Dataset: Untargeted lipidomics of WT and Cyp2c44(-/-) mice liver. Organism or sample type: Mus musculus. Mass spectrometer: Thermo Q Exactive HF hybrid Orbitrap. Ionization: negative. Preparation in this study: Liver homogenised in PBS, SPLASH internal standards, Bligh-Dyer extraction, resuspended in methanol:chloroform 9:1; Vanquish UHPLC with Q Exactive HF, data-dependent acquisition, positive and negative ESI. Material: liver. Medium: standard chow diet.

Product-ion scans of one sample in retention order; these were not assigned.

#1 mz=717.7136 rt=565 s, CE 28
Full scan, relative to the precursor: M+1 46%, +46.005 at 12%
strong (>25%): [717.714]
weak (<25%): [59.895	94.981	153.847	221.121	255.233	300.964	390.378	672.634]

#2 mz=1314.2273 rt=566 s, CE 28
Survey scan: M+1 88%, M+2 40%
strong (>25%): [620.598	646.615	666.604	692.621]
weak (<25%): [300.944	364.359	390.373	621.601	647.617	693.623]

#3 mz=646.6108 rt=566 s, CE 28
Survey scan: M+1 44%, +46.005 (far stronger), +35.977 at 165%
strong (>25%): [390.375	646.615]
weak (<25%): [237.223	263.238	347.333	364.360	365.342	392.391	406.370	616.604]

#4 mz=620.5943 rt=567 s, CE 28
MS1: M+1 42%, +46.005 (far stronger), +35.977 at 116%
strong (>25%): [364.360	620.600]
weak (<25%): [237.223	263.238	321.317	338.344	339.327	380.355	572.578	590.589]

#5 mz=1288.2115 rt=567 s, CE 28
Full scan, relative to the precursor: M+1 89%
strong (>25%): [364.360	620.599	666.606]
weak (<25%): [300.974	321.315	338.342	590.586	621.605	665.551	667.606]

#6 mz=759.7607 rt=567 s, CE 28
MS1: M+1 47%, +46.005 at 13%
strong (>25%): [759.761]
weak (<25%): [68.995	112.986	139.007	189.934	279.233	300.947]

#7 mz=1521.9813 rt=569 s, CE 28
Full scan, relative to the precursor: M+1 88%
strong (>25%): [152.996	279.233	305.249	1521.982]
weak (<25%): [169.107	280.237	327.233	415.226	433.236	721.481]

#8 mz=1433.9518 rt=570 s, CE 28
strong (>25%): [152.996	265.217	279.233	1433.951]
weak (<25%): [267.233	277.218	280.237	415.227	433.236	681.448]

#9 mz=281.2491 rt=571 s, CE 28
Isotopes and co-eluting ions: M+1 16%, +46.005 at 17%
strong (>25%): [281.249]
weak (<25%): [281.145	281.177	281.321]

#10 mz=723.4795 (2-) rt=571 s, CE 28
strong (>25%): [279.233]
weak (<25%): [152.996	280.237	415.226	723.480	1167.726]

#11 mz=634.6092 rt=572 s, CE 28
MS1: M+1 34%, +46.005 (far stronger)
strong (>25%): [378.375	634.615]
weak (<25%): [237.223	263.238	335.333	352.359	353.342	392.392	394.370	604.605]

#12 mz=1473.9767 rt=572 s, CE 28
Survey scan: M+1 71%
strong (>25%): [152.996	279.233	1473.981]
weak (<25%): [280.237	305.249	415.226	433.237]

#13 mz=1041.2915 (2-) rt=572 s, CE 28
strong (>25%): [279.233	723.480	723.981]
weak (<25%): [152.996	280.237	415.226	724.482]

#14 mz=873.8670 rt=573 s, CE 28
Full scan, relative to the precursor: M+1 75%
strong (>25%): [78.958	168.043	813.678	873.863]
weak (<25%): [113.925	171.102	419.165	575.287	705.257	814.692]

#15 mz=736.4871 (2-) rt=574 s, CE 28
strong (>25%): [279.233	305.249	736.488]
weak (<25%): [152.996	280.237	306.252	415.226	1193.741]

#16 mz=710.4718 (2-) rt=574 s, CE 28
strong (>25%): [253.218	279.233]
weak (<25%): [152.997	254.220	280.236	300.948	389.209	415.226	710.472	1141.688]

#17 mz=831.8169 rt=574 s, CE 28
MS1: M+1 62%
strong (>25%): [831.818]
weak (<25%): [78.959	168.043	279.233	280.237	281.249	283.264	300.967	771.651	813.810]

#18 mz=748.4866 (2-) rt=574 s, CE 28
strong (>25%): [279.233	281.249	748.488]
weak (<25%): [112.986	152.996	280.236	282.252	283.243	327.235	415.226]

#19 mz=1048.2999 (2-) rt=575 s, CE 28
strong (>25%): [279.233	723.480	723.981]
weak (<25%): [152.996	280.236	415.226	724.482]

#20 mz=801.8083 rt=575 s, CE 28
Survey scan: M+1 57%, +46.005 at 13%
strong (>25%): [801.809]
weak (<25%): [89.090	89.097	217.230	255.234	279.233	742.536]

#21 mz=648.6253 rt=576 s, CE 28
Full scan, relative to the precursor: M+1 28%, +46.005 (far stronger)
strong (>25%): [392.391	648.631]
weak (<25%): [237.223	263.238	349.348	366.375	367.358	393.394	408.386	618.619]

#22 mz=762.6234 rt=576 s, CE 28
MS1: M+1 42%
strong (>25%): [68.995	112.986]
weak (<25%): [255.233	327.234]

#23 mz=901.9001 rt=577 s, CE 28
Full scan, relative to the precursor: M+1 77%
strong (>25%): [843.855	901.895]
weak (<25%): [73.029	168.043	300.977	841.699	841.845	844.855	883.886	884.896]

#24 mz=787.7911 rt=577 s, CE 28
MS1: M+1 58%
strong (>25%): [787.793]
weak (<25%): [94.130	139.007	179.957	281.248	283.266	300.949	327.235	380.873	460.975]

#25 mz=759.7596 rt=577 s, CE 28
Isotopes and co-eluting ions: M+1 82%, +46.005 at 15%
strong (>25%): [759.760]
weak (<25%): [53.902	141.070	241.104	300.939	300.980	611.018]

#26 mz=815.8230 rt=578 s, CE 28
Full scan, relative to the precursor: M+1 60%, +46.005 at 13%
strong (>25%): [815.822]
weak (<25%): [84.888	120.923	300.978	606.004	773.771]

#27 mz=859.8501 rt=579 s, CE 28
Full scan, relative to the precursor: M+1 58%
strong (>25%): [78.959	168.044	799.664	859.849]
weak (<25%): [196.912	241.943	300.953	399.794	527.196	800.665]

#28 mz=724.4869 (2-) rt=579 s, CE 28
strong (>25%): [279.233	281.249	724.488]
weak (<25%): [152.996	280.237	282.252	415.226	1169.739]

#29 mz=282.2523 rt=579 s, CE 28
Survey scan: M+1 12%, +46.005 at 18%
strong (>25%): [282.253]
weak (<25%): [132.055]

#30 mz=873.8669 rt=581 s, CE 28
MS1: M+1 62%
strong (>25%): [873.865]
weak (<25%): [97.096	97.104	168.043	215.208	300.977	811.872	813.821	855.855	856.861]
